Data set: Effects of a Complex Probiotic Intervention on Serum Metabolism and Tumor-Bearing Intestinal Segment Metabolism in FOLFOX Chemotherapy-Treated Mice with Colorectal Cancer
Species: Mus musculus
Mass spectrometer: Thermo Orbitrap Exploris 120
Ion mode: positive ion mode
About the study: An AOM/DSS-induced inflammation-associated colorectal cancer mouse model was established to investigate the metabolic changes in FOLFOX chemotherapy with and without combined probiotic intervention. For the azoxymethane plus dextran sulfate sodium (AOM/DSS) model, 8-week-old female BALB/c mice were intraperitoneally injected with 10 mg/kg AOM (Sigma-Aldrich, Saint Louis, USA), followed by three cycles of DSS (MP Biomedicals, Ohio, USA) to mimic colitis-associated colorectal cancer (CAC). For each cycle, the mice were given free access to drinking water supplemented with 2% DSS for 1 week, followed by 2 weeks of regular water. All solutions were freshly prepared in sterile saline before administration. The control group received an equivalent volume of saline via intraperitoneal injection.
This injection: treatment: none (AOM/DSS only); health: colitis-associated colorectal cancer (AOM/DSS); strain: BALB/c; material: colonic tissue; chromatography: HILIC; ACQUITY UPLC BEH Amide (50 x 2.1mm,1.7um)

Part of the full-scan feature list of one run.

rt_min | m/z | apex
0.90 | 284.121 | 2.0e5
0.90 | 648.339 | 1.9e5
0.90 | 128.082 | 1.8e5
0.91 | 290.134 | 4.0e5
0.91 | 339.137 | 2.7e5
0.91 | 85.076 | 1.5e5
0.92 | 288.155 | 1.2e6
0.92 | 326.111 | 3.1e5
0.92 | 384.195 | 2.6e5
0.92 | 310.137 | 2.6e5
0.92 | 299.135 | 2.3e5
0.92 | 166.086 | 1.6e5
0.93 | 170.092 | 8.6e5
0.93 | 158.165 | 6.4e5
0.93 | 184.003 | 3.0e5
0.93 | 494.361 | 2.9e5
0.93 | 271.140 | 2.8e5
0.93 | 139.915 | 2.5e5
0.93 | 498.319 | 2.5e5
0.93 | 184.928 | 1.7e5
0.95 | 120.055 | 7.0e5
0.95 | 137.046 | 6.8e5
0.95 | 361.208 | 3.2e5
0.95 | 168.025 | 2.6e5
0.95 | 369.153 | 2.5e5
0.95 | 341.073 | 2.5e5
0.95 | 286.080 | 2.4e5
0.95 | 399.164 | 2.0e5
0.95 | 383.190 | 1.7e5
0.95 | 353.180 | 1.6e5
0.95 | 270.105 | 1.5e5
0.96 | 326.088 | 4.4e5
0.96 | 167.048 | 2.7e5
0.96 | 123.941 | 2.7e5
0.96 | 357.213 | 2.0e5
0.96 | 247.111 | 1.6e5
0.97 | 188.201 | 4.9e5
0.97 | 113.046 | 2.9e5
0.97 | 157.097 | 1.9e5
0.98 | 492.345 | 9.0e5
0.98 | 74.060 | 7.3e5
0.98 | 439.143 | 5.8e5
0.98 | 119.081 | 3.1e5
0.98 | 321.059 | 2.1e5
0.99 | 151.061 | 9.2e5
0.99 | 150.112 | 8.1e5
0.99 | 409.199 | 4.2e5
0.99 | 199.001 | 4.1e5
0.99 | 283.103 | 4.1e5
0.99 | 107.967 | 3.2e5
0.99 | 388.269 | 3.1e5
0.99 | 305.085 | 1.8e5
0.99 | 112.050 | 1.7e5
0.99 | 310.116 | 1.6e5
1.00 | 165.051 | 1.7e6
1.00 | 272.160 | 1.2e6
1.00 | 181.028 | 1.0e6
1.00 | 140.002 | 1.0e6
1.00 | 183.061 | 3.9e5
1.00 | 186.076 | 3.3e5
1.00 | 199.999 | 3.1e5
1.00 | 138.055 | 2.0e5
1.00 | 480.345 | 1.9e5
1.01 | 254.111 | 1.6e6
1.01 | 130.159 | 1.5e6
1.01 | 270.085 | 1.1e6
1.01 | 215.102 | 4.4e5
1.01 | 88.050 | 2.9e5
1.01 | 500.259 | 2.7e5
1.01 | 616.381 | 2.0e5
1.01 | 157.170 | 1.5e5
1.03 | 393.225 | 6.0e5
1.03 | 516.233 | 3.6e5
1.03 | 141.102 | 1.7e5
1.04 | 126.102 | 2.8e5
1.04 | 343.108 | 1.9e5
1.04 | 327.134 | 1.7e5
1.05 | 262.139 | 2.2e6
1.05 | 244.129 | 7.6e5
1.05 | 245.113 | 4.9e5
1.05 | 124.024 | 3.0e5
1.05 | 375.130 | 3.0e5
1.05 | 142.035 | 2.6e5
1.06 | 184.064 | 9.6e5
1.06 | 305.153 | 5.8e5
1.06 | 350.211 | 5.5e5
1.06 | 284.122 | 2.5e5
1.06 | 114.091 | 2.5e5
1.06 | 300.095 | 2.3e5
1.06 | 222.019 | 1.9e5
1.06 | 391.188 | 1.7e5
1.06 | 229.090 | 1.6e5
1.06 | 139.050 | 1.5e5
1.07 | 466.329 | 1.5e6
1.07 | 407.240 | 1.2e6
1.07 | 423.214 | 8.7e5
1.07 | 398.290 | 3.5e5
1.07 | 473.240 | 2.3e5
1.07 | 650.439 | 2.1e5
1.07 | 375.214 | 1.8e5
